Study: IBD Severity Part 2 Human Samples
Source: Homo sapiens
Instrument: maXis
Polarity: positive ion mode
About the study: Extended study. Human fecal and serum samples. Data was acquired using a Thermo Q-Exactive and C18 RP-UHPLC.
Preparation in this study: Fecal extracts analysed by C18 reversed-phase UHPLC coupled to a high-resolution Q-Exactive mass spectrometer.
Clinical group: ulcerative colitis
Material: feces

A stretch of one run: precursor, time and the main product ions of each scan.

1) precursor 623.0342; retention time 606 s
mz[393.970] = 12
mz[413.972] = 6
mz[415.972] = 10
mz[455.990] = 10
mz[475.996] = 10
mz[477.990] = 26
mz[540.006] = 84
mz[541.013] = 5
mz[558.014] = 27
mz[623.033] = 100

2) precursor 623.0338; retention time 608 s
mz[331.955] = 9
mz[393.973] = 11
mz[413.976] = 9
mz[415.969] = 10
mz[455.993] = 14
mz[475.994] = 17
mz[477.989] = 30
mz[540.005] = 85
mz[558.017] = 23
mz[623.033] = 100

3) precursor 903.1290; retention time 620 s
mz[330.670] = 5
mz[620.410] = 6
mz[903.130] = 100

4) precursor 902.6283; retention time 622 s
mz[117.092] = 11
mz[206.142] = 6
mz[215.147] = 7
mz[319.184] = 5
mz[621.412] = 6
mz[902.625] = 100

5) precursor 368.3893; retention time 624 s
mz[74.058] = 8
mz[81.069] = 7
mz[83.084] = 6
mz[88.076] = 16
mz[95.084] = 9
mz[102.089] = 8
mz[116.106] = 10
mz[145.027] = 7
mz[270.281] = 6
mz[368.389] = 100

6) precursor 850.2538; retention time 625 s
mz[223.063] = 19
mz[299.060] = 26
mz[355.069] = 100
mz[356.070] = 28
mz[357.066] = 21
mz[359.027] = 20
mz[371.100] = 66
mz[372.099] = 23
mz[429.087] = 28
mz[445.121] = 20

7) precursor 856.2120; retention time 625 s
mz[355.070] = 56
mz[356.073] = 32
mz[357.068] = 51
mz[358.070] = 17
mz[371.102] = 22
mz[372.101] = 27
mz[373.098] = 30
mz[374.103] = 19
mz[431.088] = 18
mz[856.207] = 100

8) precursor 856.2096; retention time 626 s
mz[299.061] = 24
mz[355.068] = 47
mz[356.071] = 53
mz[357.068] = 53
mz[359.026] = 26
mz[371.100] = 31
mz[372.103] = 20
mz[373.099] = 37
mz[431.087] = 27
mz[856.208] = 100

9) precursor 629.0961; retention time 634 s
mz[80.947] = 5
mz[90.976] = 5
mz[190.900] = 15
mz[215.146] = 6
mz[224.066] = 6
mz[267.117] = 7
mz[295.145] = 5
mz[355.058] = 6
mz[371.092] = 13
mz[629.095] = 100

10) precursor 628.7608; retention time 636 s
mz[355.071] = 11
mz[356.075] = 5
mz[371.100] = 9
mz[372.096] = 6
mz[387.212] = 5
mz[429.089] = 6
mz[438.281] = 5
mz[621.427] = 7
mz[626.334] = 6
mz[628.761] = 100

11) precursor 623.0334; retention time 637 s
mz[351.959] = 7
mz[393.968] = 16
mz[413.976] = 14
mz[415.976] = 12
mz[455.981] = 11
mz[475.994] = 14
mz[477.988] = 26
mz[540.004] = 82
mz[558.015] = 26
mz[623.030] = 100

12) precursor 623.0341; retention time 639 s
mz[292.919] = 7
mz[331.953] = 6
mz[393.973] = 11
mz[413.972] = 10
mz[415.976] = 13
mz[475.994] = 16
mz[477.986] = 27
mz[540.005] = 89
mz[558.018] = 17
mz[623.031] = 100

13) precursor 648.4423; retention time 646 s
mz[211.093] = 4
mz[226.956] = 6
mz[337.157] = 5
mz[401.219] = 6
mz[417.225] = 5
mz[645.435] = 5
mz[645.479] = 8
mz[648.440] = 100

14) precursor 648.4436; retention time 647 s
mz[115.961] = 4
mz[251.121] = 4
mz[273.190] = 4
mz[380.242] = 5
mz[409.266] = 4
mz[467.310] = 4
mz[621.425] = 5
mz[645.357] = 4
mz[645.495] = 5
mz[648.441] = 100

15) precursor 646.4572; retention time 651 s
mz[169.045] = 78
mz[221.081] = 54
mz[309.132] = 51
mz[379.946] = 58
mz[478.915] = 61
mz[519.263] = 100
mz[562.997] = 54
mz[643.380] = 66
mz[643.544] = 64

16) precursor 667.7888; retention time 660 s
mz[107.967] = 7
mz[132.987] = 7
mz[137.094] = 8
mz[226.951] = 11
mz[267.124] = 7
mz[325.167] = 6
mz[360.173] = 6
mz[661.570] = 6
mz[665.443] = 7
mz[667.785] = 100

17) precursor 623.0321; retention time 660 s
mz[393.963] = 13
mz[413.975] = 16
mz[455.993] = 15
mz[477.988] = 18
mz[540.007] = 66
mz[541.014] = 9
mz[558.016] = 21
mz[602.018] = 10
mz[621.416] = 9
mz[623.032] = 100

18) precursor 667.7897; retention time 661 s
mz[88.046] = 4
mz[99.080] = 5
mz[216.924] = 3
mz[226.947] = 5
mz[336.169] = 3
mz[624.974] = 3
mz[628.951] = 3
mz[664.446] = 7
mz[665.366] = 5
mz[667.789] = 100

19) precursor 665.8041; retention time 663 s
mz[226.949] = 56
mz[237.113] = 67
mz[351.229] = 88
mz[409.263] = 67
mz[447.288] = 50
mz[496.833] = 49
mz[551.324] = 56
mz[603.119] = 58
mz[607.392] = 66
mz[663.446] = 100

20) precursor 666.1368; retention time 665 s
mz[197.080] = 70
mz[226.949] = 81
mz[311.141] = 84
mz[360.319] = 74
mz[400.291] = 68
mz[435.055] = 100
mz[447.298] = 76
mz[525.347] = 99
mz[662.982] = 76
mz[663.432] = 85

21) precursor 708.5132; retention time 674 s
mz[90.975] = 15
mz[495.267] = 46
mz[496.269] = 17
mz[551.325] = 63
mz[552.332] = 40
mz[607.393] = 100
mz[608.398] = 41
mz[663.455] = 80
mz[664.453] = 47
mz[708.517] = 10

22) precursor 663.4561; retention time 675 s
mz[383.150] = 8
mz[439.203] = 22
mz[495.268] = 89
mz[496.268] = 44
mz[551.328] = 100
mz[552.333] = 43
mz[553.327] = 8
mz[607.391] = 42
mz[608.390] = 21
mz[663.455] = 14

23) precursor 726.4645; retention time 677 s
mz[685.436] = 100
mz[686.440] = 47
mz[687.440] = 12

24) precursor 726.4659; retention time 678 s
mz[685.436] = 100
mz[686.441] = 44
mz[687.444] = 10

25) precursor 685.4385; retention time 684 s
mz[158.961] = 1
mz[226.952] = 3
mz[263.122] = 1
mz[310.930] = 1
mz[311.151] = 1
mz[319.218] = 1
mz[377.172] = 1
mz[389.255] = 2
mz[519.008] = 1
mz[685.436] = 100

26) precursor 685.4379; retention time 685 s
mz[90.976] = 2
mz[148.918] = 1
mz[158.963] = 2
mz[216.925] = 2
mz[226.950] = 3
mz[514.990] = 1
mz[518.979] = 1
mz[554.377] = 1
mz[603.415] = 1
mz[685.436] = 100

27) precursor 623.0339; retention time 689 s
mz[80.946] = 22
mz[226.948] = 27
mz[311.952] = 16
mz[393.979] = 25
mz[475.996] = 16
mz[477.991] = 23
mz[540.005] = 90
mz[558.011] = 24
mz[621.338] = 17
mz[623.025] = 100

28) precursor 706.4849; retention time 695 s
mz[158.962] = 14
mz[200.947] = 7
mz[216.917] = 6
mz[226.950] = 28
mz[292.961] = 7
mz[362.925] = 14
mz[430.909] = 7
mz[663.452] = 27
mz[664.459] = 15
mz[706.482] = 100

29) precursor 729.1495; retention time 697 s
mz[216.926] = 4
mz[226.952] = 8
mz[292.958] = 4
mz[295.153] = 4
mz[354.888] = 5
mz[449.250] = 4
mz[685.435] = 100
mz[686.440] = 52
mz[687.451] = 15
mz[727.398] = 4

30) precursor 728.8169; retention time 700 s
mz[311.144] = 4
mz[362.924] = 4
mz[450.984] = 4
mz[685.006] = 4
mz[685.437] = 100
mz[686.442] = 61
mz[687.440] = 14
mz[706.481] = 4
mz[706.815] = 5
mz[725.603] = 4
